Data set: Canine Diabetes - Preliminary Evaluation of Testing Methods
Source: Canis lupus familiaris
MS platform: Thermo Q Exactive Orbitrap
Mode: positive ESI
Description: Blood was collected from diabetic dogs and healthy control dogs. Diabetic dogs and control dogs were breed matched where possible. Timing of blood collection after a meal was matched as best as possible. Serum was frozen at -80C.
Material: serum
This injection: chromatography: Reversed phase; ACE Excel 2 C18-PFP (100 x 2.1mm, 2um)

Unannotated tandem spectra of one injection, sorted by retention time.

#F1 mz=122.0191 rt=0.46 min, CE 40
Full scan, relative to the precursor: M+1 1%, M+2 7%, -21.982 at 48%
84.9597:100 122.0192:98 97.0077:46 56.9651:30 102.9704:27 61.0398:16 105.0032:11 99.0035:10 88.0232:7 79.0543:4 95.0491:4 79.0180:4 78.9968:4 60.9867:3

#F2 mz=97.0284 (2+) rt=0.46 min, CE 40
76.5151:100 56.9651:91 85.5206:67 97.0286:38 60.0446:27 67.5100:19 69.0339:16 88.0233:14 56.0497:13 134.0126:10 80.0130:9 79.0543:9 78.9970:8 79.0177:8

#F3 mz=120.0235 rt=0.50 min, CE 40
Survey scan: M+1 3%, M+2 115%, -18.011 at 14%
60.0447:100 84.9597:69 97.0077:33 61.0399:33 120.0235:23 102.9703:18 56.9651:14 90.9477:5 56.9426:4 72.9370:4 78.9970:4 108.9584:2

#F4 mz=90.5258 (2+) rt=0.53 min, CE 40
56.9651:100 76.5151:59 67.5100:43 85.5204:13 88.0232:11 79.0179:8 58.5049:7 77.0170:1 74.9752:1 60.0447:1 97.0285:1 68.0116:1

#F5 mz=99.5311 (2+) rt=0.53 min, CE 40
56.9651:100 76.5151:92 85.5204:53 67.5100:36 88.0232:29 79.0178:18 60.0448:12 72.0445:9 97.0075:8 58.5049:7 97.0285:4 77.0127:4 86.0180:4 71.0492:4

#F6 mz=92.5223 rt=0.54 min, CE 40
60.9580:100 56.9651:99 84.9595:16 58.9611:13 81.0145:7 56.0497:6 69.0081:4 59.9612:4

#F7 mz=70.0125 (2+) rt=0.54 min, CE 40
56.9651:100 76.5150:45 67.5099:43 85.5203:12 53.0025:3 67.9924:3 61.2663:3 66.8542:2 72.2374:2 53.5680:2 53.8592:2

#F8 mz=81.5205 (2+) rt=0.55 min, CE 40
56.9651:100 76.5151:54 67.5100:41 60.9580:12 78.5120:8 71.0291:7 69.5067:7 85.5205:7 58.5049:5 79.0543:4 59.5214:4 53.0388:3 79.0179:2 88.0231:2

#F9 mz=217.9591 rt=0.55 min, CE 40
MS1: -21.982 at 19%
194.9433:100 172.1020:49 208.2463:45 139.0833:43 113.1169:41 172.9511:41

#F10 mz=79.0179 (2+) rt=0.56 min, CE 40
56.9651:100 76.5151:52 67.5100:32 85.5204:9 58.5049:5 97.0077:5 88.0232:3 60.0448:2 74.9754:2 79.0177:2 56.0021:1 77.0170:1

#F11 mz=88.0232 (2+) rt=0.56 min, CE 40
56.9651:100 76.5152:63 67.5100:35 85.5205:29 60.0447:8 88.0233:7 58.5048:6 79.0178:6 70.0651:4 74.9754:3 77.0129:2 94.5257:1 86.0180:1

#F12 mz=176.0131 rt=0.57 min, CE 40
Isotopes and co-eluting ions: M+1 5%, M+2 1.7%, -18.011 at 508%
125.0023:100 97.0077:79 106.9920:23 55.9347:23 78.9969:15 146.9612:12 128.9505:11 176.0127:10 166.0293:9 138.0342:8 158.0037:7 90.9479:6 72.9372:6 153.9560:6

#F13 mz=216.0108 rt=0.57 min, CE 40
198.0013:100 84.9600:29 216.0119:29 56.9652:19 144.0674:18 110.9221:16

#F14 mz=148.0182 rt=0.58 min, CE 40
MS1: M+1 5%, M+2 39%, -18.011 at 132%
97.0077:100 84.9597:57 148.0180:26 120.0236:24 102.9704:16 138.0338:12 78.9970:11 88.9527:9 125.9608:9 120.9806:7 56.9650:7 130.0076:5 120.0322:5 71.9295:4

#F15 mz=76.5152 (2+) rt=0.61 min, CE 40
56.9651:100 60.0448:61 76.5151:44 58.0289:32 85.5205:31 67.5100:21 51.1579:5 146.0810:4 104.1616:4 88.7261:4

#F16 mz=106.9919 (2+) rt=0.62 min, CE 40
97.0077:100 125.0115:22 56.9651:16 79.0543:14 88.9525:13 88.9903:13 124.0142:9 78.9970:8 60.9580:7 92.5283:7 68.9522:5 87.9937:5 83.5231:5 70.9799:3

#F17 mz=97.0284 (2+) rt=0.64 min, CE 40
76.5152:100 56.9651:79 85.5205:58 97.0286:36 67.5100:12 56.0497:11 88.0232:11 94.5260:8 60.0448:7 69.0334:6 161.1006:6 79.0180:6 78.9995:6 80.0131:6

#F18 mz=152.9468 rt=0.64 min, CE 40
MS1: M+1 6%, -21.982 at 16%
97.0077:100 125.0025:36 109.9584:28 113.0852:23

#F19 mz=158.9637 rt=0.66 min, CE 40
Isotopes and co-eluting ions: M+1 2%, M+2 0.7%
90.9766:100 53.1743:1

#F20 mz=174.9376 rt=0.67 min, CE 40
106.9506:100 60.6434:68 50.1455:55

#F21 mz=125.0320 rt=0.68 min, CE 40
56.9649:100 84.9117:97 78.9268:81

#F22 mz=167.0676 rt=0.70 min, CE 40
95.0603:100 84.9600:14 153.9805:11 64.0257:10

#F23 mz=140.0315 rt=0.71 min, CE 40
80.9478:100 82.9448:68 74.0964:7 81.0446:4 122.0711:1

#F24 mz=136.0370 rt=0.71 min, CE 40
95.0602:100 92.9782:96 54.0196:89

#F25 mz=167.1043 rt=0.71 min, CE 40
69.0335:100 84.9597:49 86.0244:25 97.0291:25 97.9861:24

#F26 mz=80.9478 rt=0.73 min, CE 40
53.0389:100 80.9478:53 79.0543:17 52.9687:4

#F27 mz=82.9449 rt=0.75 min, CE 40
55.0546:100 56.0497:79 82.9445:24

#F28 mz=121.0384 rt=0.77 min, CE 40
61.0398:100

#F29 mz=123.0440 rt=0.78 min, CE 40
61.0399:100 62.0433:47 62.0370:31 63.0441:21 76.0217:7 58.9951:6 95.0492:4 96.0444:3 86.9899:2 79.0546:1

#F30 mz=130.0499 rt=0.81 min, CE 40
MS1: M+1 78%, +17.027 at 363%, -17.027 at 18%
69.0336:100 84.0444:64 57.0339:47 70.0652:20 70.0369:11 99.0440:10 97.0075:9 55.0546:9 83.0494:7 84.9600:7 130.0498:7 85.0286:7 56.9652:7 71.0495:6

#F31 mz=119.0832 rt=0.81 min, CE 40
59.0732:100 58.0654:82 60.0765:8

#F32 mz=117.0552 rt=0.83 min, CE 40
70.0652:100 71.0685:11 59.0733:11 58.0655:8

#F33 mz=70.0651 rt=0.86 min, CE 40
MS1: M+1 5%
70.0652:100 68.0496:2

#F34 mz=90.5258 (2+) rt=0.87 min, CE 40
56.9651:100 76.5151:53 67.5100:46 88.0231:12 79.0179:9 85.5204:8 58.5048:7 74.9754:2 77.0170:2 77.0126:1 97.0285:1

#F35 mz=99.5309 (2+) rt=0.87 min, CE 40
56.9651:100 76.5151:79 67.5100:45 85.5204:36 88.0231:33 79.0179:24 72.0443:16 77.0127:15 97.0075:10 86.0180:10 69.0338:9 60.0446:7 71.0492:6 58.5049:6

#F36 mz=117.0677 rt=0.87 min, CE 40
70.0652:100 71.0686:11 72.0807:4

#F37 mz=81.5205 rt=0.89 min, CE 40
56.9651:100 60.9580:12 53.0388:6 71.0291:4 79.0543:3 74.9754:2

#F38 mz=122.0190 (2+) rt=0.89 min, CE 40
84.9597:100 122.0191:89 97.0078:30 102.9704:30 56.9651:26 61.0398:24 105.0031:9 88.0231:9 99.0029:8 95.0491:4 76.5151:3 79.0180:3 138.9914:3 105.0337:3

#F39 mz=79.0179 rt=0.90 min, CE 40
56.9651:100 76.5152:46 67.5100:39 58.5049:7 61.0398:2 74.9754:2 79.0182:2 77.0170:1 60.0447:1

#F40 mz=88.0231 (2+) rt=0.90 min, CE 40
56.9651:100 76.5152:51 67.5100:29 85.5205:21 71.0492:9 77.0129:9 58.5048:6 88.0231:6 60.0448:6 86.0181:5 79.0179:5 70.0651:4 74.9754:2

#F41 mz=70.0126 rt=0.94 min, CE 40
56.9651:100 67.5101:47 58.5048:4 65.2980:4 67.2792:4

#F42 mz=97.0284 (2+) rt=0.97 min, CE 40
56.9651:100 76.5151:90 97.0285:65 85.5206:52 55.0295:32 69.0337:25 80.0132:20 88.0229:20 67.5102:19 78.9968:19 56.0498:17 77.0127:16 60.0447:15 79.0178:15

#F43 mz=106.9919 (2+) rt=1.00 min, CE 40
97.0077:100 79.0543:36 56.9651:20 60.0447:16 88.9527:14 125.9609:7 71.9295:6 125.0114:5 95.0495:5 93.0198:4 83.5231:4 60.9582:4 84.0154:4 213.0893:4

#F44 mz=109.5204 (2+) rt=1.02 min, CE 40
56.9651:100 98.0123:43 76.5151:38 85.5203:22 85.0284:20 67.0544:19 89.0071:17 87.0040:16 90.9033:13 75.0096:8 107.0172:8 79.0177:7 177.0070:6 62.9901:6

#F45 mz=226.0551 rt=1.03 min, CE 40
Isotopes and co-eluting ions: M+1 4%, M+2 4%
84.0809:100 131.9741:93 90.9766:92 72.9372:73 113.9639:64 98.0374:53 68.0342:49

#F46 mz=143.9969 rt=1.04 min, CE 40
58.0655:100 84.0809:82 84.9596:38 102.0549:14

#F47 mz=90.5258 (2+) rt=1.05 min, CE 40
56.9651:100 76.5151:60 67.5100:45 88.0231:14 85.5206:11 79.0179:9 58.5048:8 74.9754:2 77.0170:2 97.0286:1

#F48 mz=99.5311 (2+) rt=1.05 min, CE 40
56.9651:100 76.5151:68 67.5100:44 88.0231:29 85.5204:27 79.0178:20 97.0077:10 72.0445:9 77.0129:9 58.5049:9 60.0446:7 86.0180:6 97.0286:4 77.0168:2

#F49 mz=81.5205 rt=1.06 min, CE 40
56.9651:100 60.9580:14 53.0388:5 71.0291:3 77.0168:2 79.0543:1 54.0340:1

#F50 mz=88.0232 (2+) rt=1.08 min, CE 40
56.9651:100 76.5152:42 67.5100:26 85.5205:14 85.0228:12 76.0176:6 62.0022:6 88.0230:4 60.0447:4 58.5048:4 71.0074:4 77.0128:3 79.0180:3 59.0494:3

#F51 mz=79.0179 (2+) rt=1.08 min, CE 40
56.9651:100 76.5152:44 67.5100:38 85.5205:7 58.5048:5 88.0232:3 61.0400:2 74.9757:2 60.0447:2 79.0179:1

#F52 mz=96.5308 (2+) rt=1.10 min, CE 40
56.9651:100 85.0228:49 76.5152:29 76.0177:19 82.5153:18 85.5204:15 94.0280:13 67.5099:12 62.0022:11 59.0494:11 73.5098:10 71.0074:8 96.5309:8 74.9756:4

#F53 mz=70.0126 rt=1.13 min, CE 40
56.9651:100 67.5099:33 51.0876:3

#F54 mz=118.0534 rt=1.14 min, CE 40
72.0808:100 55.0546:19 73.0842:1

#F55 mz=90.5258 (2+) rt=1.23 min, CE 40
56.9651:100 76.5151:50 67.5100:49 88.0232:11 85.5204:9 79.0178:8 58.5048:6 74.9754:2 97.0285:1 77.0170:1 72.9370:1

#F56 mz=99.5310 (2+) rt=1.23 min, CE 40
56.9651:100 76.5151:72 67.5100:38 88.0232:30 85.5204:27 79.0179:23 87.0041:21 97.0095:15 72.0445:13 113.9633:8 88.0041:8 71.0493:7 58.5049:7 131.9741:6

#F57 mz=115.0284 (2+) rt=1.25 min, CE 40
56.9651:100 146.9961:53 70.0652:43 128.9859:25 69.0701:19 165.0065:19 55.0182:17 76.5152:15 72.9372:15 67.5100:13 110.9753:11 82.5154:9 88.0232:8 69.0337:8

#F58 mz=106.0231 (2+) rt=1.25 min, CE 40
56.9651:100 146.9962:46 55.0182:18 97.0076:18 128.9857:17 67.5100:13 76.5151:12 165.0068:12 123.0139:7 110.9749:6 88.9524:4 119.0015:3 79.0543:3 97.9909:3

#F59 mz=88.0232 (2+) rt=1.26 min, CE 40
56.9651:100 76.5152:57 67.5100:37 85.5205:18 88.0231:7 79.0179:7 60.0447:6 58.5048:5 77.0129:4 70.0653:3 74.9756:3 86.0182:2 77.0171:2

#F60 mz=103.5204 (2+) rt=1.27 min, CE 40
84.9597:100 56.9651:71 58.0655:23 60.0448:19 146.9962:18 120.9808:15 61.0398:9 60.0810:9 76.5150:8 67.5100:7 85.0286:6 57.0337:5 128.9856:5 165.0066:4

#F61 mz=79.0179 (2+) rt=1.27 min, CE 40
56.9651:100 76.5152:46 67.5100:39 85.5205:8 58.5049:5 74.9755:2 88.0232:2 97.0077:1 79.0180:1

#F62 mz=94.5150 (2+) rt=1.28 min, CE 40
56.9651:100 71.0292:63 62.9901:34 67.0544:27 80.5104:12 146.9962:12 58.0290:11 71.5296:10 80.0343:10 76.9790:10 91.0109:9 92.5278:9 130.4890:8 78.2459:7

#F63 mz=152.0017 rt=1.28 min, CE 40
97.0078:100 125.0024:39 92.9004:39 105.0036:25 56.9650:15 88.9524:10 133.0074:9 84.9598:8 95.0492:8 146.9963:8 135.0033:7 86.9933:7 118.0352:7 135.0896:6

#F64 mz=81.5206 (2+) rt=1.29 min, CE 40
56.9651:100 76.5151:50 67.5101:50 60.9580:10 69.5064:7 78.5120:7 85.5203:6 71.0290:5 58.5048:4 53.0390:3 59.5213:2 79.0543:2 88.0228:1 74.9754:1

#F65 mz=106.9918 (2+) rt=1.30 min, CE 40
97.0078:100 56.9651:62 79.0543:38 125.9609:12 146.9965:11 88.9525:10 60.9580:8 71.9295:8 83.5229:7 76.5156:6 125.0115:6 68.9524:5 53.5556:5 73.5101:5

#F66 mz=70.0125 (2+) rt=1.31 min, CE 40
56.9651:100 67.5100:37 76.5152:34 85.5201:4 65.3103:4 72.0676:3 68.0674:3 99.8060:3 127.4915:3 133.7631:3 62.4897:3

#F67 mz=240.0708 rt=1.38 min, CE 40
188.9246:100 157.7558:71 130.4037:68 84.9595:62 113.2678:60

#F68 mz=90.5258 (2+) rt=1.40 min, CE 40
56.9651:100 76.5151:57 67.5100:41 85.5204:9 88.0232:9 79.0177:7 58.5049:7 74.9752:2 97.0285:1 77.0170:1

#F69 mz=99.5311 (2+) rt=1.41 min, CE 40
56.9651:100 76.5151:66 67.5101:39 88.0232:38 85.5204:28 79.0177:21 97.0077:13 58.5048:8 72.0444:7 97.0286:6 86.0180:5 60.0445:5 77.0126:4 71.0492:3

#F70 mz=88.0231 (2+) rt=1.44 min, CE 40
56.9651:100 76.5152:51 67.5100:38 85.5205:14 88.0230:6 58.5049:5 79.0180:5 60.0447:5 77.0129:4 70.0652:3 86.0180:3 74.9754:2 77.0171:2

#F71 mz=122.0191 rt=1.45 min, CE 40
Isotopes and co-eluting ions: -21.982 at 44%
84.9597:100 122.0192:71 97.0078:27 102.9705:26 56.9651:21 61.0399:20 105.0032:7 99.0032:5 78.9970:3 88.0232:3 67.0546:2 79.0180:2 79.0543:2 86.9928:2

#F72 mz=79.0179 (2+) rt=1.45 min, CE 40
56.9651:100 76.5152:47 67.5100:36 85.5205:9 58.5048:5 88.0233:3 74.9757:2 79.0182:2 97.0078:1 61.0402:1

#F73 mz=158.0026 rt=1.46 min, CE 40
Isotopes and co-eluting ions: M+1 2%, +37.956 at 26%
125.0023:100 97.0076:81 55.9347:65 111.9682:57 129.9792:56 54.9472:30 70.9419:28 146.9615:25 72.9371:24 106.9923:20 88.9524:17 78.9970:17 153.9560:15 90.9480:14

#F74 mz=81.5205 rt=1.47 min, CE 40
56.9651:100 60.9580:12 79.0545:4 71.0291:2 74.9754:2 53.0390:2 79.0176:1

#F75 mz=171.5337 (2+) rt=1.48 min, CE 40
84.9597:100 102.9702:22 120.9808:16 148.9770:16 72.0445:15 89.0711:15 98.9756:14 155.0452:13 56.9651:11 116.9856:7 134.9964:7 169.0312:7 84.0446:6 125.9615:5

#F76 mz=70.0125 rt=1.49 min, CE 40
56.9651:100 67.5100:37 58.5047:3 55.4586:2 66.7134:2

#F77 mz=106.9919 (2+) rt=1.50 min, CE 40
97.0077:100 88.9528:23 56.9652:22 79.0543:18 78.9970:7 125.0111:6 60.9580:4 60.0446:4 125.9610:4 71.9295:4 118.2089:3 86.9852:3 203.4400:3 134.9634:3

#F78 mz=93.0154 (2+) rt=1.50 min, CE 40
60.9580:100 56.9651:75 78.5117:45 69.5066:39 84.9597:31 102.9702:8 90.0198:8 57.0338:6 91.0103:6 87.5167:5 75.0262:5 67.5100:4 72.0094:4 76.9790:4

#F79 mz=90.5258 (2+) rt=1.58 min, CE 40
56.9651:100 76.5151:55 67.5100:39 88.0230:11 85.5204:10 79.0177:8 58.5048:7 74.9752:2 97.0285:1 68.0116:1 56.0020:1

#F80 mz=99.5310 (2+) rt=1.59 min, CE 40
56.9651:100 76.5151:68 67.5100:41 88.0232:35 85.5203:23 79.0177:21 97.0077:13 72.0446:10 58.5049:10 97.0285:5 77.0127:5 71.0491:4 60.0447:4 86.0180:3

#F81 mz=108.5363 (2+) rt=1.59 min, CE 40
56.9651:100 76.5150:88 85.5206:56 88.0231:53 90.9030:34 79.0177:30 67.5100:29 97.0077:27 67.0546:16 71.9294:14 90.9477:13 60.0448:12 81.0335:12 72.9373:9

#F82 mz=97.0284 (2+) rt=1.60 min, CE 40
56.9651:100 76.5151:51 97.0285:48 85.5205:38 67.5100:25 69.0338:25 80.0131:18 88.0229:17 78.9969:15 56.0497:15 77.0127:12 79.0179:10 60.0446:10 83.5231:10

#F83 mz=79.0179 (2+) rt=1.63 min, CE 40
56.9651:100 76.5151:50 67.5100:36 85.5204:9 58.5048:5 88.0232:3 74.9754:2 97.0077:2 79.0177:1

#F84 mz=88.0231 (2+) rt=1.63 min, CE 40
56.9651:100 76.5150:50 67.5100:37 85.5205:12 88.0231:10 58.5048:5 79.0179:5 77.0127:3 60.0448:3 74.9756:2 70.0652:2 86.0180:2 71.0128:2 77.0168:1

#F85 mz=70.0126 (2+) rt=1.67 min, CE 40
56.9651:100 76.5151:55 67.5100:34 58.5048:4 85.5200:3 72.7088:3 106.0948:3 119.6781:3

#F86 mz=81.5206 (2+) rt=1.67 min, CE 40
56.9651:100 76.5150:45 67.5100:41 60.9580:14 78.5117:7 85.5206:7 69.5067:7 58.5049:5 53.0389:2 74.9754:2 97.0074:2 71.0293:2 88.0231:1 77.0168:1

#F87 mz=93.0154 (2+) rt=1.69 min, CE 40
56.9651:100 60.9580:91 69.5067:57 78.5118:49 84.9598:42 57.0337:19 75.0259:18 102.9704:9 87.5167:8 90.0195:8 60.5021:7 81.0150:6 62.9898:6 67.5100:6

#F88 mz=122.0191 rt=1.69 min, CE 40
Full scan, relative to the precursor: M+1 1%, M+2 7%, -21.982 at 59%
84.9597:100 122.0191:63 97.0078:32 102.9702:27 56.9651:26 61.0399:26 80.0496:14 105.0032:8 99.0032:6 78.9970:3 96.0444:3 60.9867:2 95.0489:2 79.0542:2

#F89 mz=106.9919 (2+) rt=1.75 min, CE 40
97.0077:100 88.9527:25 79.0543:20 56.9651:17 125.9603:6 78.9970:5 60.9578:5 71.9292:4 144.4189:3 85.4386:3

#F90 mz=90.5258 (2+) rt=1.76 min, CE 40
56.9651:100 76.5151:54 67.5100:39 88.0232:12 85.5204:11 79.0177:9 58.5048:7 74.9752:1

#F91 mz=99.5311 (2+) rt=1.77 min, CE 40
56.9651:100 76.5151:58 67.5100:41 88.0231:35 79.0177:25 85.5206:22 97.0077:13 72.0443:9 58.5047:7 97.0286:5 71.0490:4 86.0180:4 60.0447:4 77.0127:3
